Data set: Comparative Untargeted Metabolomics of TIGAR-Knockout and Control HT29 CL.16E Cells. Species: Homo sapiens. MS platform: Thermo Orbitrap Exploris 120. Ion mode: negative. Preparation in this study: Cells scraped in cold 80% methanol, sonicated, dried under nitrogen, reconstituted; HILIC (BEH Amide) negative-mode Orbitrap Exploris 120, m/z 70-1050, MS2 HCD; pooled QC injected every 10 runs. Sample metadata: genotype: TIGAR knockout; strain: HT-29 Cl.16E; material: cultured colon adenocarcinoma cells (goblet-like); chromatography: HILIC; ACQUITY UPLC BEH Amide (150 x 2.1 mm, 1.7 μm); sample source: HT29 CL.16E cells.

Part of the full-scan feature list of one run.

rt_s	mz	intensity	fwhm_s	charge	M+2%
223	314.083	8.4e5	1	-	-
223	357.077	7.3e5	4	-	-
223	302.065	6.1e5	3	-	-
223	371.997	6.0e5	4	-	-
223	356.093	5.8e5	4	-	-
223	286.912	5.5e5	2	-	-
223	363.111	5.4e5	5	-	-
224	245.078	5.2e6	2	1	-
224	398.104	4.1e6	4	1	39
224	185.057	3.0e6	2	-	-
224	352.027	2.4e6	4	1	-
224	371.104	2.3e6	3	-	-
224	190.036	1.8e6	1	-	-
224	342.078	1.6e6	4	-	-
224	212.068	1.4e6	6	-	-
224	469.142	1.0e6	3	-	-
224	130.015	1.0e6	2	-	-
224	373.101	8.2e5	4	-	-
224	346.117	8.1e5	4	-	-
224	204.088	6.6e5	2	-	-
224	267.054	5.9e5	4	-	-
224	359.074	5.4e5	4	-	-
224	403.183	5.2e5	2	-	-
224	230.044	5.2e5	1	-	-
224	260.024	1.5e6	2	-	-
224	310.141	9.8e5	6	-	-
224	375.144	9.3e5	4	-	-
224	275.062	8.3e5	4	-	-
224	425.123	6.9e5	4	-	-
224	337.311	5.0e5	6	-	-
224	72.993	3.6e6	5	-	-
224	145.014	1.7e6	2	-	-
224	101.024	1.6e6	3	-	-
224	237.092	1.4e6	2	-	-
224	270.110	8.2e5	2	-	-
224	157.051	7.6e5	25	-	-
224	322.141	7.3e5	2	-	-
224	240.022	7.1e5	4	-	-
225	349.057	3.1e6	2	1	35
225	306.083	1.5e6	2	1	-
225	257.151	1.4e6	1	-	-
225	203.082	1.2e6	4	-	-
225	491.170	8.3e5	2	-	-
225	78.959	6.8e5	2	-	-
225	257.078	6.3e5	2	-	-
225	365.031	6.2e5	2	-	-
225	141.031	5.5e5	4	-	-
225	227.961	2.4e6	2	-	-
225	295.034	1.7e6	2	-	-
225	382.995	1.3e6	2	-	-
225	155.028	5.3e5	2	-	-
225	333.096	5.1e5	3	-	-
225	162.958	4.9e6	2	-	-
225	288.120	3.9e6	2	-	-
225	185.994	1.9e6	2	-	-
225	129.032	1.1e6	2	-	-
225	208.028	5.4e5	3	-	-
225	183.066	3.3e6	2	1	-
225	150.017	1.5e6	2	-	-
225	168.981	1.0e6	2	-	-
225	449.080	7.8e5	2	-	-
225	103.999	6.8e5	5	-	-
225	194.997	6.7e5	2	-	-
225	430.084	6.0e5	2	-	-
225	165.991	4.9e5	2	-	-
226	313.023	1.8e6	2	-	-
226	176.986	7.3e5	2	-	-
226	306.049	7.2e5	3	-	-
226	239.004	7.0e5	2	-	-
226	164.955	2.0e6	13	-	-
226	321.064	1.7e6	3	1	-
226	279.053	1.6e6	2	-	-
226	226.083	9.7e5	2	-	-
226	434.214	5.8e5	2	-	-
226	76.970	5.3e6	4	-	-
226	117.019	2.6e6	3	-	-
226	355.162	2.0e6	2	-	-
226	256.040	1.6e6	2	-	-
226	132.030	8.4e5	2	-	-
226	312.030	5.5e5	7	-	-
226	537.084	1.1e6	2	1	-
227	162.042	3.1e6	2	-	-
227	214.029	3.1e6	2	1	-
227	601.328	2.5e6	3	1	-
227	325.038	1.2e6	2	-	-
227	304.072	1.1e6	2	-	-
227	327.035	5.0e5	2	-	-
227	112.052	1.5e6	16	-	-
227	149.036	1.3e6	3	-	-
227	326.022	8.7e5	2	-	-
227	252.018	8.1e5	2	-	-
227	153.067	7.2e5	3	-	-
227	244.094	5.9e5	2	-	-
227	517.071	5.5e5	2	-	-
227	347.019	4.8e5	2	-	-
227	119.017	4.7e6	1	-	-
227	180.078	4.5e6	3	1	-
227	125.036	2.6e6	1	-	-
227	154.966	2.2e6	2	-	-
227	579.130	1.1e6	2	1	-
